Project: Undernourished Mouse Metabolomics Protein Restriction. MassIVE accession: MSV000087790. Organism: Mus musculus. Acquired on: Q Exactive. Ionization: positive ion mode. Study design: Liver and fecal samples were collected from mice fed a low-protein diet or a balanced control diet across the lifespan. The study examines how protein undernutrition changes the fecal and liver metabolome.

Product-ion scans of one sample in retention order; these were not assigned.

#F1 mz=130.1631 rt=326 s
       MZ rel. int.
  57.0717         9
  74.0258        12
  74.0986        13
  78.0010         4
  84.0469         4
  87.0066        16
  88.1147        54
 113.9670         3
 130.1630       100

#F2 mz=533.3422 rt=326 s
       MZ rel. int.
  67.0562         4
  79.0565         4
  81.0723         8
  85.0672         4
  91.0570         5
  93.0727         7
  95.0883        11
 105.0730        11
 107.0887         9
 108.0147         6
 109.1044         4
 119.0892        11
 121.1050         6
 126.0257       100
 131.0892         6
 133.1050         9
 143.0901         5
 145.1054         8
 147.1212        12
 157.1062         6
 159.1216        16
 161.1371        11
 185.1378         6
 199.1539         9
 208.0701         9
 209.1389         7
 213.1697         8
 227.1496         5
 319.2519        10
 337.2621        21
 355.2742         6
 462.2803        50
 480.2917        81
 498.3023         9

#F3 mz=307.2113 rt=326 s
       MZ rel. int.
  55.0562        10
  83.0880        14
 122.1001        80
 126.0950         7
 164.1119        15
 182.1230       100
 247.1876        13
 307.2110        21

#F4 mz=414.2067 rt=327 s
       MZ rel. int.
  69.0720         6
  95.0883         9
 123.0842         8
 126.0257        29
 151.0799       100
 177.0963         5
 191.1123        17
 271.1761         5
 276.1349         5
 289.1883         7

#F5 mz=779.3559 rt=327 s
       MZ rel. int.
 124.0791         5
 136.0799        13
 164.0754        17
 180.1072        28
 211.1294         5
 225.1449         6
 285.1689         4
 303.1794        15
 343.1751       100
 344.1822        12
 466.2461         4
 468.2616         4
 591.3346        55

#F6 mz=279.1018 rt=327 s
       MZ rel. int.
  57.0718         4
  67.0563         3
  79.0568         2
  81.0721         5
  97.0673         2
 105.0546         2
 119.0891         2
 121.0319         4
 149.0277        48
 173.0565         3
 201.0524        28
 219.0634        33
 279.1014       100

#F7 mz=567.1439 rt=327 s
       MZ rel. int.
  50.8944         4
  54.0689         4
  67.0561         4
  81.0723         9
  91.0567         5
  93.0726         6
  95.0883         7
 105.0366        13
 105.0730         7
 107.0523         4
 107.0888        10
 109.1039         5
 111.0835         5
 117.9254         4
 131.0437         5
 145.1048         5
 149.1362         5
 159.1215         7
 195.0113        11
 397.3210         7
 415.3302         5
 433.3445        12
 434.3468         7
 567.1422       100

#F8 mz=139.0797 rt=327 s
       MZ rel. int.
  56.9441         1
  57.9366         2
  67.0561         1
  72.9392         1
  80.0829         1
  93.0727         3
  97.0678        12
 111.0832         1
 113.9673         2
 116.9755        10
 118.0418         1
 121.1049         4
 139.0796       100

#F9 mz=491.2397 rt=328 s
       MZ rel. int.
  67.0562         6
  70.0309         6
  79.0565         6
  81.0725         7
  88.0419       100
  91.0569         7
  93.0726         6
  95.0884         5
 105.0731         9
 107.0886         5
 119.0896         7
 120.0150         7
 133.1053         6
 402.1878        28
 491.2386        23

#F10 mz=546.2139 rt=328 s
       MZ rel. int.
  69.0356         8
 105.0366       100
 107.0523        38
 127.0428         8
 231.0720         4
 267.0939        32

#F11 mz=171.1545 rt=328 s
       MZ rel. int.
  55.0561        28
  57.0353         5
  72.0465       100
  83.0879        44
  89.0736        99
  89.9428         5
 111.0838         8
 113.0631         6
 125.0995         6
 130.9702         4
 148.9814        11
 171.1543        92

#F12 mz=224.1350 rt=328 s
       MZ rel. int.
  58.0670        14
  60.0827        10
  79.0566        21
  91.0568        17
  93.0726        64
  95.0518         4
 103.0572         3
 105.0482         3
 113.9670         7
 119.0526         6
 121.0684        24
 141.9629         4
 159.9738         4
 165.0594        31
 224.1345       100

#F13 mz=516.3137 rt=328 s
       MZ rel. int.
  67.0562         8
  79.0564         7
  81.0723        15
  91.0569        11
  93.0726        13
  95.0883        14
 105.0732        20
 107.0889        16
 109.1043         7
 119.0890        17
 121.1048         8
 126.0257       100
 131.0893        13
 133.1053         9
 143.0901        10
 145.1055        11
 147.1212        13
 157.1059        17
 159.1212        19
 161.1372        14
 171.1217        10
 183.1227         9
 185.1386        10
 199.1545        10
 208.0699        12
 209.1390        17
 211.1539         7
 213.1704        10
 225.1709         6
 227.1493        13
 319.2523        17
 337.2617        43
 355.2752         7
 462.2799        78
 463.2854         6
 480.2918        32

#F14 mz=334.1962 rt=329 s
       MZ rel. int.
  53.0404         5
  55.0562        19
  57.0354        25
  59.0511        16
  67.0563        13
  69.0355         7
  69.0720        31
  71.0513        11
  73.0670        10
  79.0566        15
  81.0723        18
  85.0675         9
  91.0570         8
  93.0726        10
  95.0520         6
  95.0884        34
  97.0677       100
  99.0471        17
  99.0834         6
 101.0628        41
 109.0681        26
 111.0472        13
 111.0837        20
 113.0631        39
 115.0788        21
 121.0684         7
 123.0841        17
 131.0744        29
 137.0998         8
 141.0953         5
 149.0641        14
 155.1114         5
 167.0748         5
 169.0910        17
 171.1066        10
 334.1943        14

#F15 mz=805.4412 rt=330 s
       MZ rel. int.
 124.0797         8
 136.0796         8
 138.0954         4
 164.0755        16
 180.1073        67
 272.1359         8
 284.1359         5
 285.1675         5
 303.1793        24
 343.1750       100
 344.1826        10
 466.2482         5
 468.2637        10
 591.3334        28
 593.3508         6
 805.4374         7

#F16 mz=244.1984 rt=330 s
       MZ rel. int.
  55.0561        12
  57.0718         7
  67.0563         7
  69.0720        12
  79.0566         6
  81.0723        15
  83.0880        19
  93.0727         7
  95.0884        14
  97.0677         5
  97.1041        11
 107.0888        11
 111.0838         4
 121.1048        10
 163.1531        12
 180.1800        20
 181.1639         5
 198.1913         5
 226.1868       100

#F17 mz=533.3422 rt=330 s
       MZ rel. int.
  55.0561         4
  81.0723         9
  93.0726         9
  95.0883         9
 105.0731        11
 107.0887        10
 109.1045         5
 119.0892         9
 121.1048         5
 126.0257        71
 131.0894         7
 133.1052         8
 143.0899         6
 145.1056         9
 147.1212         7
 157.1058        11
 159.1216        13
 161.1372         5
 171.1219         7
 183.1222         6
 185.1380        10
 199.1541        13
 208.0699        12
 209.1387        21
 211.1544         6
 213.1701        12
 225.1705         5
 227.1499        16
 227.1853         8
 241.2020         5
 319.2512        17
 337.2621        35
 462.2806       100
 480.2916        50
 498.3029        20
 516.3143         6

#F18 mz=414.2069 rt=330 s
       MZ rel. int.
  67.0563         5
  69.0720         7
  95.0882        10
 105.0730         4
 123.0843        13
 126.0257        36
 151.0798       100
 177.0958         5
 191.1122        14
 271.1774         7
 289.1884        10
 414.2034         5

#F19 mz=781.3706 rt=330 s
       MZ rel. int.
 121.0920         5
 136.0795        10
 164.0751        15
 166.0909         5
 180.1071        40
 211.1297         8
 212.1368         6
 225.1451         7
 270.1433         5
 271.1519         7
 285.1675        40
 303.1770         6
 343.1746        59
 344.1822        99
 345.1847         4
 468.2625         6
 591.3347         6
 592.3401         7
 593.3497       100

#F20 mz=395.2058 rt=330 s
       MZ rel. int.
  67.0563        11
  69.0721         8
  71.0878        10
  79.0565        20
  81.0723        14
  85.1035        10
  91.0569        15
  93.0726        19
  95.0883        20
  99.0835         8
 105.0727        26
 107.0525         8
 109.0685         7
 109.1044         7
 113.0991        13
 117.0733         9
 119.0892        12
 120.0844         8
 121.1049         9
 124.0792        10
 131.0895        11
 135.0844        14
 137.0639         7
 165.0229        10
 198.0972         9
 212.1129        25
 226.1296        22
 247.1765        17
 254.1238        10
 270.1199         8
 271.1281        52
 272.1361       100
 295.1811        14
 313.1936        22
 331.2034        19
 395.2076        52

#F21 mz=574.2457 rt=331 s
       MZ rel. int.
  81.0723         8
 105.0366       100
 107.0522        41
 157.1406         7
 185.1366        10
 231.0704         8
 249.0839         9
 267.0940        48
 275.7256         9
 294.8683         7
 319.3315         7
 441.2496         7

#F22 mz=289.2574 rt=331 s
       MZ rel. int.
  81.0722         7
  83.0878         5
  95.0881         5
 107.0888         5
 163.1527         5
 180.1803        13
 226.1868       100
 244.1975        13

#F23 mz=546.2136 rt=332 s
       MZ rel. int.
  69.0356         9
 105.0366       100
 107.0523        36
 127.0428         6
 231.0722         4
 267.0940        28

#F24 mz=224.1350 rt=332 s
       MZ rel. int.
  56.9441         3
  58.0671        14
  60.0828        10
  79.0566        26
  91.0570        18
  93.0727        72
  95.0521         5
 105.0479         4
 113.9672        10
 119.0530        10
 121.0684        25
 141.9626         5
 159.9743         4
 165.0596        40
 224.1348       100

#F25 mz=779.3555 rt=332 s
       MZ rel. int.
 136.0798        12
 164.0755        17
 180.1073        18
 211.1288         4
 303.1788         5
 343.1751       100
 344.1821         5
 591.3351        54

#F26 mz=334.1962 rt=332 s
       MZ rel. int.
  55.0562        17
  57.0355        21
  59.0511        20
  67.0563        16
  69.0356         8
  69.0720        29
  71.0513        13
  73.0672         7
  79.0565        22
  81.0722        16
  85.0311         7
  85.0672         9
  91.0570         6
  93.0726        11
  95.0520         6
  95.0884        25
  97.0677       100
  99.0470        18
 101.0628        56
 105.0733         5
 109.0677        19
 109.1043         5
 111.0476        17
 111.0837        18
 113.0631        51
 115.0787        16
 119.0885         5
 123.0841        13
 125.0634        10
 131.0744        21
 137.0999         9
 149.0639        20
 167.0760         7
 169.0910        10
 171.1063        12
 334.1951        10

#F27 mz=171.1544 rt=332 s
       MZ rel. int.
  55.0562        21
  72.0466        82
  83.0878        24
  85.0674         3
  89.0735        76
  89.9426         7
 111.0840         4
 125.0994         5
 130.9703         6
 148.9812         6
 171.1543       100

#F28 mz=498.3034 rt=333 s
       MZ rel. int.
  55.0560        10
  67.0563        10
  79.0567        10
  81.0723        14
  83.0880         7
  91.0569         7
  93.0728        12
  95.0883        15
 105.0730        19
 107.0886        15
 109.1044         9
 119.0890        17
 126.0257       100
 131.0893        12
 133.1052         7
 143.0893        11
 145.1055        16
 157.1061        18
 159.1216        21
 161.1382         7
 171.1215        11
 183.1229        13
 185.1381        15
 197.1381         6
 199.1532        12
 201.1441         5
 208.0701        10
 209.1384        22
 213.1699        15
 227.1494        15
 273.0181         6
 319.2514        15
 337.2624        51
 437.4829         5
 462.2801        95
 480.2929        17

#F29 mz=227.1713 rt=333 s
       MZ rel. int.
  57.0718        19
  69.0721         5
  81.0722         4
  83.0879         5
 123.0841         4
 125.0998         7
 153.0956        12
 181.1833         5
 209.1598       100
 227.1703         6

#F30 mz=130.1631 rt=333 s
       MZ rel. int.
  57.0718         7
  74.0259        11
  74.0987        10
  78.0010         3
  84.0468         4
  84.0833         4
  87.0066        14
  88.1147        52
  96.0124         2
 113.9671         5
 130.1630       100

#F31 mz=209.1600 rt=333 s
       MZ rel. int.
  55.0198         2
  55.0561         2
  57.0356         3
  57.0718        20
  58.9017         2
  67.0564         2
  68.9990         4
  81.0719         3
  83.0515         3
 106.0442         3
 107.0885         6
 109.0676         3
 121.1048         4
 125.1000         6
 135.0846         4
 144.1801         4
 149.0646         3
 153.0952        15
 201.1401         3
 209.1598       100

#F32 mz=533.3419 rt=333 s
       MZ rel. int.
  55.0562         5
  67.0564         4
  81.0723         9
  91.0569         5
  93.0727         7
  95.0881         8
 105.0730         9
 107.0886        10
 119.0891        11
 121.1050         5
 126.0257        69
 131.0894         7
 133.1052         9
 143.0900         6
 145.1056        11
 147.1216         6
 157.1058        10
 159.1215        12
 161.1377         5
 169.1057         5
 171.1224         7
 183.1217         6
 185.1377         9
 199.1539        13
 208.0699        12
 209.1385        21
 211.1547         6
 213.1700        10
 225.1706         5
 227.1500        13
 227.1852         6
 319.2513        16
 337.2621        29
 462.2807       100
 480.2919        54
 498.3028        22

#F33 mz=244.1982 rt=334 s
       MZ rel. int.
  55.0561        12
  57.0718         6
  67.0563         6
  69.0720        11
  79.0566         5
  81.0723        16
  83.0880        18
  93.0727         8
  95.0884        14
  97.1042         9
 107.0886        10
 121.1049         7
 163.1531        11
 180.1799        22
 198.1908         4
 226.1868       100

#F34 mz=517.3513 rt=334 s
       MZ rel. int.
  55.0561         9
  67.0562        12
  79.0566         7
  81.0723        18
  91.0568         7
  93.0727        24
  95.0883        17
 105.0729        18
 107.0886        23
 108.0146         7
 119.0891        12
 121.1049        12
 126.0256        85
 131.0896        17
 133.1051        15
 135.1214        11
 145.1049        10
 149.1380         8
 157.1052        10
 159.1213        16
 161.1374        12
 171.1213         8
 175.1521         9
 185.1378         8
 201.1696        11
 208.0706        14
 337.2634        11
 338.2650        16
 339.2793         8
 462.2810        12
 463.2836        33
 464.2963       100
 481.2944        15
 482.3071        13
 499.3212        10
 503.1989         7

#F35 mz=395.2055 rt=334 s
       MZ rel. int.
  55.0561         6
  67.0563         8
  69.0719         6
  71.0148         5
  71.0877         7
  79.0565        11
  81.0723        14
  85.0672         5
  85.1036         9
  91.0569        13
  93.0726        13
  95.0520         6
  95.0883        12
  96.0841         7
 105.0730        19
 107.0524         6
 107.0888        10
 113.0993         8
 117.0734         5
 120.0845        12
 121.0922         6
 124.0795        19
 135.0847         8
 187.1533         6
 198.0964        16
 212.1129        28
 226.1291        34
 236.1139         6
 247.1756         9
 270.1190         6
 271.1280        76
 272.1358       100
 295.1813        11
 313.1924        19
 331.2040        10
 395.2078        85

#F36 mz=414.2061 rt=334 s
       MZ rel. int.
  69.0720         6
  81.0723         5
  95.0885        10
 123.0841        13
 126.0258        29
 135.0845         4
 151.0798       100
 191.1123        14
 271.1767         8
 276.1341         5
 289.1874        11

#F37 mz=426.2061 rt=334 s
       MZ rel. int.
  55.0561         8
  67.0563         4
  81.0722         5
  91.0568         4
  93.0727         9
 107.0889         6
 109.1046         9
 119.0892         5
 121.1046         4
 126.0257        13
 137.1001        13
 149.1009         8
 165.0959       100
 177.0962         7
 189.0964         7
 203.1129        23
 205.1283         7
 208.0700         6
 273.1933         5
 283.1782        10
 301.1884        25
 373.2841         9
 426.2053        34

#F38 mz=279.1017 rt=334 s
       MZ rel. int.
  95.0073         2
 149.0278        49
 173.0567         6
 201.0521        27
 219.0633        40
 279.1015       100

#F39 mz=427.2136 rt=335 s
       MZ rel. int.
  67.0564         6
  93.0726         5
 109.1044         9
 119.0893         5
 123.0591         7
 126.0258        18
 136.0923         7
 137.1003        14
 149.1009         4
 164.0880        14
 165.0959       100
 166.0994        16
 167.0383         4
 176.0874         5
 177.0962         4
 203.1128         9
 204.1169         5
 205.1281         4
 284.1808         4
 301.1889         4
 302.1948        10
 307.0531         5
 427.2149        60

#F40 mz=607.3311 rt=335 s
       MZ rel. int.
 106.0682         7
 148.0800        40
 166.0912       100
 273.1666         6
 291.1789        38
